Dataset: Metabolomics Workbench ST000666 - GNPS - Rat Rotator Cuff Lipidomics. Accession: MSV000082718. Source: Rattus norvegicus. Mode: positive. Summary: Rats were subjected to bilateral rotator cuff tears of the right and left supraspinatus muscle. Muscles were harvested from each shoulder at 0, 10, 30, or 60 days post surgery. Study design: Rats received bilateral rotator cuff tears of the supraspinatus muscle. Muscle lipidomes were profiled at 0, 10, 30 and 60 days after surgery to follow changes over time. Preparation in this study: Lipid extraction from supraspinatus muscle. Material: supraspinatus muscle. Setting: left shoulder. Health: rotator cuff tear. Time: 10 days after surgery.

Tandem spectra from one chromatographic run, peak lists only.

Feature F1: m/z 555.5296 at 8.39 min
Peak m/z,intensity
313.2730,456
340.2450,24
341.1004,33
341.3047,999
537.3277,39
537.3974,31
537.5225,216
537.5551,22
555.5361,42

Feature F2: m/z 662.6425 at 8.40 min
Peak m/z,intensity
264.2679,47
341.3077,31
571.4684,34
579.5331,806
619.5213,957
644.6277,64
659.5193,999
659.5932,34
659.6234,30
662.6420,321

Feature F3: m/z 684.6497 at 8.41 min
Peak m/z,intensity
264.2680,147
278.2862,65
282.2787,39
341.3021,62
384.3830,30
579.5310,729
619.5302,621
627.5453,43
644.6402,159
649.5372,34
659.5206,999
662.3967,39
662.5149,194
662.5518,183
662.6352,589
666.6330,49
666.6566,71
684.6441,234

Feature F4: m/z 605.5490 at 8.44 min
Peak m/z,intensity
217.0170,14
250.2517,6
252.2691,26
253.2718,9
264.2689,278
265.2718,112
282.2793,39
283.2817,19
340.3577,7
411.0459,11
574.5911,6
575.5953,13
586.5906,25
587.5938,47
603.6419,8
603.6919,6
605.5547,999

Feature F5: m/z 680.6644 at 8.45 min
Peak m/z,intensity
59.0637,27
239.2374,22
245.2263,22
263.2369,81
379.2838,87
381.3000,181
383.3151,723
387.2911,31
407.3147,962
409.3307,99
575.5014,999
603.5322,87
645.5434,43
663.5529,33
672.6075,158
678.4305,25
680.6631,45

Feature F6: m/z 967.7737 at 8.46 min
Peak m/z,intensity
184.0730,326
811.6992,22
829.7142,999
967.7676,370

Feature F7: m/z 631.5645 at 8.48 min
Peak m/z,intensity
252.2681,89
253.2721,28
262.2534,123
263.2563,65
264.2695,999
265.2719,365
282.2804,147
283.2817,49
600.6099,28
601.6077,42
612.6065,99
613.6095,177
629.6198,23

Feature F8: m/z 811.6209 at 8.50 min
Peak m/z,intensity
183.0652,17
184.0729,41
197.0811,50
235.0963,23
617.1761,19
721.6021,22
729.5585,33
747.5682,16
761.5854,26
779.5920,163
793.6119,716
811.6174,999

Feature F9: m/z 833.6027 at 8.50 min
Peak m/z,intensity
184.0729,17
617.1870,10
729.5577,9
747.5640,7
759.5656,10
761.5851,7
779.5934,57
793.6126,128
801.5735,33
811.2009,9
811.6174,295
833.6016,999

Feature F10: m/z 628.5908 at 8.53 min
Peak m/z,intensity
313.2743,111
327.2903,47
341.3032,38
355.3208,108
428.4242,37
575.4018,30
575.4991,999
593.5475,251
628.5823,106

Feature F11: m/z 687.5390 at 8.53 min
Peak m/z,intensity
264.2682,19
313.2747,94
327.2888,46
341.3036,60
355.3168,91
383.3187,23
411.3520,20
433.0271,17
575.5037,407
593.5490,325
611.5627,20
628.4635,25
628.4958,23
628.5369,165
628.5870,94
628.6230,33
655.4609,22
687.5383,999

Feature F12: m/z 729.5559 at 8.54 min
Peak m/z,intensity
309.1835,39
313.2731,42
333.1817,22
347.1998,31
355.3199,40
575.5007,186
593.5474,124
628.5372,71
628.5688,18
628.5907,30
686.5405,39
687.5415,905
687.6701,24
729.5568,999

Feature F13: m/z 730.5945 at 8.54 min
Peak m/z,intensity
184.0716,82
269.2252,75
287.2372,63
309.1867,111
333.1832,58
339.2869,144
347.1994,113
383.3148,180
409.3306,539
431.3127,134
457.3294,178
575.5038,175
593.5499,115
625.5151,217
670.6075,58
686.5297,65
687.5399,999
713.5685,151

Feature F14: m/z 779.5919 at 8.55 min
Peak m/z,intensity
183.0652,28
339.2875,11
355.1893,11
383.3157,16
388.2925,15
392.2925,15
409.3301,52
431.3140,13
457.3289,17
625.5197,31
638.5535,13
687.5374,33
713.5699,16
729.5564,117
730.5856,451
744.6165,22
761.5859,20
779.5942,999

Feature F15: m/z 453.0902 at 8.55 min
Peak m/z,intensity
217.0186,476
259.0651,999
453.0960,359

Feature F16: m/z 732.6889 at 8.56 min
Peak m/z,intensity
184.0739,68
263.2358,51
265.2551,44
407.3160,859
409.3313,782
435.3469,35
573.4864,26
599.5089,22
601.5172,999
689.5718,75
706.5959,568
706.6722,56
732.6944,120

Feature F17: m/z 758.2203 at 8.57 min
Peak m/z,intensity
184.0730,69
221.0835,25
281.0505,94
299.0607,74
341.0180,42
355.0689,58
359.0266,31
409.3296,18
415.0347,46
429.0872,98
435.3482,29
503.1053,126
601.5194,23
706.5928,15
732.5534,14
756.5566,74
756.6088,146
758.2188,999

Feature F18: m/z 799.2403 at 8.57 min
Peak m/z,intensity
59.0638,32
184.0735,41
217.0175,414
281.0518,33
299.0618,110
355.0709,40
359.0267,58
411.0461,725
415.0352,60
429.0904,72
503.1051,127
587.0549,93
605.0742,216
756.6116,33
758.2194,999
758.5693,320
781.0811,52
799.2469,315

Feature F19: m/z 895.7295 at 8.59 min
Peak m/z,intensity
184.0732,999
185.0745,86
601.5182,47
613.4866,134
615.5007,100
646.6480,75
808.6997,143
808.7393,47
826.6471,129
826.7051,108
837.6848,55
877.7247,119
892.8635,62

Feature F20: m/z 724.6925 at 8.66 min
Peak m/z,intensity
59.0637,33
264.2697,21
361.2717,29
395.3143,28
397.3277,55
407.3160,36
409.3293,24
421.3293,40
575.5012,43
579.5322,75
589.5168,52
618.6176,43
694.5986,162
694.6766,999
724.6885,268

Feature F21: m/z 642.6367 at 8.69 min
Peak m/z,intensity
250.2525,57
252.2695,79
264.2698,842
282.2791,108
354.3751,23
588.6027,25
600.6059,110
618.6183,999
636.6320,115
642.6355,236

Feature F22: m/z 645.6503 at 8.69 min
Peak m/z,intensity
250.2534,42
252.2669,41
262.2526,163
263.2562,125
264.2697,454
265.2719,44
282.2788,72
354.3701,22
588.6077,34
600.6042,108
607.5775,42
618.6157,999
627.6308,85
636.6371,156
642.6372,543

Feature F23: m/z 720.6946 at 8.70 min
Peak m/z,intensity
59.0640,130
184.0731,44
421.3283,86
423.3439,102
579.5355,46
601.5206,85
615.5332,33
618.6180,92
642.6260,39
644.6312,34
645.6349,158
650.6434,153
668.5840,47
668.6544,296
684.6252,999
688.3605,52
688.6221,599
720.6984,913

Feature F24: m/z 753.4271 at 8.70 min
Peak m/z,intensity
184.0734,47
421.3288,121
423.3471,156
579.5273,110
579.5536,44
601.5161,241
618.6169,52
645.6372,193
650.6335,71
650.6531,72
668.6472,232
684.6223,771
688.6235,522
703.5907,59
720.5618,66
720.6121,544
720.6970,999
753.4337,425

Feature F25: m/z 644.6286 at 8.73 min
Peak m/z,intensity
250.2529,21
262.2530,222
264.2693,38
280.2632,35
597.4843,94
599.5003,999
626.6196,41
644.6318,686

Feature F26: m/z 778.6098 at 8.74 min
Peak m/z,intensity
182.0811,63
262.2537,111
264.2700,26
387.2839,33
575.5031,25
599.4986,35
626.6201,43
637.5538,20
644.6295,468
662.5381,999
662.6426,96
743.6134,50
778.6094,929

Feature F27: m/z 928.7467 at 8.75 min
Peak m/z,intensity
293.2104,96
575.5063,16
577.5140,13
578.5193,21
590.4821,25
601.5170,287
615.4944,16
616.4984,24
629.4757,467
631.4904,350
748.6194,30
778.6096,36
872.7377,52
893.7215,60
907.6970,287
907.7720,173
911.7269,108
928.7583,999

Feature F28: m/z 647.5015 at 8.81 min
Peak m/z,intensity
383.3165,117
607.5627,999
647.5010,935

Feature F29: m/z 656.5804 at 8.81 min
Peak m/z,intensity
239.2348,28
355.2849,83
383.3148,958
411.3489,35
551.5007,454
579.5313,34
607.5628,570
647.5002,842
647.5515,400
656.5784,999

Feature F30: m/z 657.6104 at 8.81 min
Peak m/z,intensity
239.2368,27
355.2820,103
356.2852,32
383.3150,999
384.3166,326
411.3418,25
439.3722,29
551.5013,577
552.5021,231
579.5273,26
607.5605,230
647.4982,492
647.5475,219

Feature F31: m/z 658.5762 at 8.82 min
Peak m/z,intensity
264.2671,106
355.2796,124
356.2862,76
369.3091,45
383.3146,999
384.3164,631
385.3215,82
411.3510,49
551.4991,447
552.5029,427
553.5062,70
579.5353,42
580.5317,40
607.5563,205
647.4980,323
647.5621,203
656.5797,682
656.6511,60

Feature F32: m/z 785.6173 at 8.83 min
Peak m/z,intensity
59.0641,186
184.0733,47
197.0813,155
237.1117,15
695.5309,20
709.5533,46
727.5646,690
785.6115,999

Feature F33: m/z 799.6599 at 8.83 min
Peak m/z,intensity
184.0729,66
727.5631,308
785.6113,999
799.6542,232

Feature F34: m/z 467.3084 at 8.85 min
Peak m/z,intensity
147.1110,36
151.0767,49
163.1514,32
181.0850,37
197.0806,224
203.1770,21
265.2516,31
409.2998,51
409.3318,999
409.3781,96
409.4011,30
435.2934,21
467.3102,300

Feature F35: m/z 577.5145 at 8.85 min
Peak m/z,intensity
197.0826,48
409.3316,115
467.3089,45
573.4835,999
577.5168,476

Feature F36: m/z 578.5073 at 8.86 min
Peak m/z,intensity
197.0797,79
409.3310,85
467.3101,43
571.6759,22
573.4874,999
575.6775,34

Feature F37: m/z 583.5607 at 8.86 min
Peak m/z,intensity
197.0790,51
235.0951,27
313.2731,103
409.3332,82
467.3124,37
467.3741,22
565.5461,47
565.5705,36
573.4866,999
577.4254,101
577.5147,707
578.3093,24
578.4390,110
578.5186,430
578.6282,42
578.6701,27

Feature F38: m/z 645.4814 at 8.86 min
Peak m/z,intensity
197.0817,142
265.2538,22
313.2718,101
409.3203,41
409.3359,57
467.3134,51
565.5502,155
573.4866,999
577.4239,72
577.4601,24
577.5161,831
577.5735,32
578.4292,77
578.5180,209
583.3458,24
645.4841,339

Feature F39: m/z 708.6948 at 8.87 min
Peak m/z,intensity
59.0643,233
263.2365,25
264.2684,23
265.2524,39
407.3145,50
409.3301,999
411.3462,295
435.3457,393
575.5014,413
603.5322,643
632.6297,104
633.5817,52
650.6385,30
687.5513,49
691.5817,43
706.3708,22
706.4489,22

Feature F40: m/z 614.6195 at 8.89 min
Peak m/z,intensity
264.2680,362
293.2121,32
599.5008,999
605.4750,169
605.5428,38
614.6213,461

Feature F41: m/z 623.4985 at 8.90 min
Peak m/z,intensity
264.2677,671
293.2076,24
337.2749,51
599.4988,999
605.4730,136
605.5464,21
614.4815,44
614.6190,722
623.5016,440

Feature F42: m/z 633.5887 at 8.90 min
Peak m/z,intensity
252.2680,89
253.2711,36
264.2686,999
265.2717,419
282.2785,142
283.2816,67
368.3861,29
369.3911,20
603.6222,55
614.6168,45
615.6233,247
631.6358,25

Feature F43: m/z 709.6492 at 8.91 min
Peak m/z,intensity
59.0639,117
263.2364,46
264.2686,399
282.2794,69
407.3149,436
408.3185,580
409.3307,187
410.3337,231
411.3465,351
412.3498,466
435.3467,66
436.3495,106
576.5044,147
603.5338,143
604.5356,999
614.6200,74
632.6321,399
692.5869,42

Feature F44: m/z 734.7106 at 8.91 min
Peak m/z,intensity
184.0729,105
407.3147,331
408.3192,247
409.3294,113
410.3333,113
411.3467,175
412.3499,221
435.3458,887
437.3615,838
463.3749,138
573.4850,161
601.5163,999
604.5363,581
629.5464,157
709.6144,616
709.6966,159
717.6021,173
734.7087,148

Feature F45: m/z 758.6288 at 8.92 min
Peak m/z,intensity
184.0727,663
407.3148,58
411.3467,58
435.3454,399
437.3613,427
457.3256,41
463.3754,68
573.4848,64
601.5162,510
604.5320,45
629.5474,89
653.5479,37
709.6100,58
717.6002,63
734.6251,999
734.6977,43
741.5922,32

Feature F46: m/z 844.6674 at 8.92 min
Peak m/z,intensity
184.0729,333
195.0353,346
411.3477,28
435.3473,32
437.3600,40
601.5136,58
653.5478,21
734.6271,137
758.5680,999
786.5984,47

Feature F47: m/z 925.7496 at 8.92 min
Peak m/z,intensity
59.0634,38
184.0732,159
185.0754,15
195.0352,165
435.3441,20
599.4962,15
601.5161,28
632.6304,29
734.6260,34
758.5634,538
786.5934,82
826.7102,17
844.5303,15
844.6726,277
844.7292,678
925.7547,999

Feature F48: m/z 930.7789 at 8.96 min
Peak m/z,intensity
184.0728,50
293.2098,73
577.5158,25
603.5341,176
629.4777,50
631.4922,524
633.5103,37
872.7106,761
895.7390,41
913.7499,92
930.7809,999

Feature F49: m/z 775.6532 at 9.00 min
Peak m/z,intensity
59.0636,47
647.4579,254
715.4644,38
739.5816,999
775.6464,523

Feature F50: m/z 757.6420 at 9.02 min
Peak m/z,intensity
59.0630,95
184.0739,70
264.2694,175
282.2808,38
337.2724,206
423.3831,319
573.4777,41
579.5254,54
616.6316,51
628.6299,88
646.6497,999
685.6092,615
701.5744,335
703.6155,81
720.5041,33
720.5627,180
720.6481,376
757.6464,786

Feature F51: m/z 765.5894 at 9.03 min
Peak m/z,intensity
184.0720,212
437.3601,20
461.3604,31
463.3752,185
465.3926,49
571.4691,28
573.4863,50
599.5005,170
646.6519,45
743.6144,63
757.6450,58
760.5851,999
760.6409,422
765.5947,390

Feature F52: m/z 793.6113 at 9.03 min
Peak m/z,intensity
184.0728,70
197.0782,56
461.3663,30
463.3763,122
599.5008,98
601.5090,39
646.6738,26
652.5341,80
685.6104,30
701.5769,33
743.5928,27
743.6282,27
757.6457,57
760.5781,908
760.6372,298
761.5880,31
765.5891,662
793.6063,999

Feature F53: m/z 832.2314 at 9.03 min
Peak m/z,intensity
184.0735,63
197.0815,51
355.0657,102
355.1895,32
429.0871,28
463.3733,72
599.4989,66
652.5355,80
685.6089,32
729.5590,51
760.5862,421
760.6405,219
765.5407,35
765.5961,329
793.2114,28
793.5309,42
793.6082,999
832.2400,388

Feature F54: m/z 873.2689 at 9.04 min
Peak m/z,intensity
184.0718,259
299.0607,52
355.0697,177
463.3847,67
652.5284,90
656.1705,88
743.5715,54
743.6251,54
760.5757,527
760.6362,324
761.6121,68
765.6030,314
793.6074,921
831.6798,105
831.7266,75
832.2322,999
832.5703,175
873.2646,295

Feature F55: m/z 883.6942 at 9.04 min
Peak m/z,intensity
184.0725,189
355.0687,68
599.5052,91
729.5560,48
760.5826,203
760.6421,93
765.5972,131
765.6400,46
793.6105,583
831.7105,52
832.2338,318
832.5704,90
872.7110,586
873.2525,126
873.4567,87
873.5333,66
873.7119,176
883.6925,999

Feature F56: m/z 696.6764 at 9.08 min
Peak m/z,intensity
395.3151,32
397.3304,85
409.3298,68
423.3456,37
577.5188,28
581.5406,43
591.5329,83
678.6722,138
686.6396,999
696.6829,305

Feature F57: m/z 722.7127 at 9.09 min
Peak m/z,intensity
59.0634,77
407.3134,65
409.3303,34
421.3299,117
423.3454,83
425.3609,200
435.3449,49
449.3617,31
575.5009,33
589.5165,58
603.5338,170
617.5495,87
646.6464,32
678.6764,33
686.6395,28
696.6128,52
696.6807,66
722.7103,999

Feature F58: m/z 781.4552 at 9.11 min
Peak m/z,intensity
184.0720,46
364.2622,41
385.2703,108
407.4257,28
435.3508,34
449.3610,72
451.3745,120
477.3905,37
587.0449,123
587.5070,33
598.4904,34
601.5171,999
607.5089,39
629.5461,31
722.4805,39
748.5282,286
748.6421,728
781.4568,723

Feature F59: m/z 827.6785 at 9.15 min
Peak m/z,intensity
59.0634,60
184.0732,75
489.3917,364
491.4088,32
599.4990,520
769.6357,119
786.5862,235
786.6546,999
827.6845,722

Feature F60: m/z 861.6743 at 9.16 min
Peak m/z,intensity
184.0720,19
197.0793,41
489.3937,28
548.4738,19
564.4650,18
575.5009,18
576.5035,19
587.4659,22
588.4662,38
599.5018,63
616.4976,19
786.6016,74
786.6583,137
826.6962,26
827.6006,73
827.6840,361
844.7045,50
861.6769,999

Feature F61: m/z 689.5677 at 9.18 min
Peak m/z,intensity
239.2359,17
383.3147,424
411.3439,424
551.5052,28
579.5306,559
601.5106,16
607.5656,14
684.6095,654
689.5645,999

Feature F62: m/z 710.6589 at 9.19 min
Peak m/z,intensity
265.2520,38
383.3140,73
409.3302,958
411.3460,830
437.3609,381
439.3766,24
577.5167,380
605.5477,999
684.6120,23
689.5664,124
693.6000,27
708.3798,21

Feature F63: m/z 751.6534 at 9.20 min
Peak m/z,intensity
59.0637,203
409.3293,79
411.3436,58
437.3609,30
549.4868,5
577.5143,40
605.5476,114
627.5291,7
691.4788,6
710.6246,133
725.4996,15
725.5300,43
725.6359,124
725.7198,6
751.6506,999

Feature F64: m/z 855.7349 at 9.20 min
Peak m/z,intensity
261.2198,13
313.2751,9
409.3304,7
525.4665,7
543.4783,8
573.4835,32
575.4976,7
577.5183,34
599.4987,102
605.5495,19
710.6290,18
725.6287,15
751.5464,17
751.6523,341
837.7306,33
853.0220,7
855.7393,999

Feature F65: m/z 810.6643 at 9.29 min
Peak m/z,intensity
184.0728,263
435.3501,23
463.3772,207
465.3913,390
467.4094,65
489.3931,134
491.4068,70
517.4224,33
547.4684,41
573.4860,160
575.5007,101
601.5171,292
616.1745,78
629.5500,43
745.6334,63
762.6592,999

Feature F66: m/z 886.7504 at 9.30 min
Peak m/z,intensity
184.0733,62
465.3939,23
573.4865,40
575.5024,172
587.4675,42
589.4800,84
595.4741,20
601.5194,67
603.5321,18
613.4814,124
615.4965,20
616.1740,27
762.6575,79
810.2042,21
810.5962,631
851.7104,61
869.7222,122
886.7435,999

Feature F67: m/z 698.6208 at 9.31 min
Peak m/z,intensity
252.2668,52
264.2683,583
282.2825,116
383.3181,43
397.3284,99
411.3486,101
425.3659,234
551.5053,81
565.5294,87
630.6477,46
638.1533,134
642.6500,137
660.6669,999
678.4556,67
678.5582,47
678.6470,67
678.6782,250
698.6280,646

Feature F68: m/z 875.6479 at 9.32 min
Peak m/z,intensity
547.4711,58
549.4839,151
551.5010,71
563.4617,60
565.4837,58
575.5019,147
589.4768,410
591.4958,74
617.5116,85
767.6110,72
779.5942,121
803.6812,133
817.6102,56
845.7224,212
862.5881,77
862.6952,248
862.7407,708
875.6500,999

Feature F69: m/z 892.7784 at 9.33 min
Peak m/z,intensity
573.4843,56
575.5013,800
577.5174,331
589.4786,130
591.4958,254
593.5088,31
601.5169,447
603.5327,106
615.4957,545
617.5121,51
619.5250,40
839.7478,25
853.7349,30
857.7544,391
871.7351,267
875.7687,142
888.7625,999
892.7865,892

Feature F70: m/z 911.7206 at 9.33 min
Peak m/z,intensity
183.0643,13
197.0800,23
235.0955,12
575.4997,98
576.5054,15
577.5164,56
601.5145,76
603.5308,16
615.4958,12
729.5569,44
761.5807,13
793.6089,173
821.6400,102
857.7554,75
875.7697,29
888.7621,43
892.7418,274
911.7231,999

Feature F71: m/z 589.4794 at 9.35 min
Peak m/z,intensity
57.0752,10
135.1162,20
149.1326,26
167.1431,11
179.1426,79
201.0445,257
219.0532,133
259.1977,21
277.2130,68
295.2322,11
395.0424,26
395.0718,477
571.6125,21
589.4790,999

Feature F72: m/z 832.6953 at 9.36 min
Peak m/z,intensity
184.0720,75
489.3896,77
491.4081,375
493.4209,67
517.4258,43
573.4820,96
575.5004,275
599.5015,333
601.5135,101
603.5296,43
617.9997,40
771.6472,139
788.6051,77
788.6724,999
829.5604,63
829.6343,94
829.7020,921
832.7020,608

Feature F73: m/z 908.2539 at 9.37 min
Peak m/z,intensity
355.0689,26
429.0872,28
431.0861,33
517.4220,68
519.4364,67
541.4227,55
565.4807,47
567.4366,22
571.4691,24
573.4881,64
597.4869,21
599.5005,58
621.4897,22
623.5032,27
821.6609,60
838.5675,31
838.6875,999
908.2581,422

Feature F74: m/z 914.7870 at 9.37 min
Peak m/z,intensity
279.2309,10
575.5021,19
595.4682,21
599.4985,49
601.5166,206
603.5312,45
613.4823,21
615.4966,300
617.5111,226
619.5261,9
641.5081,11
838.6906,37
879.7372,37
897.7512,220
907.7883,65
908.2515,57
911.8785,8
914.7750,999
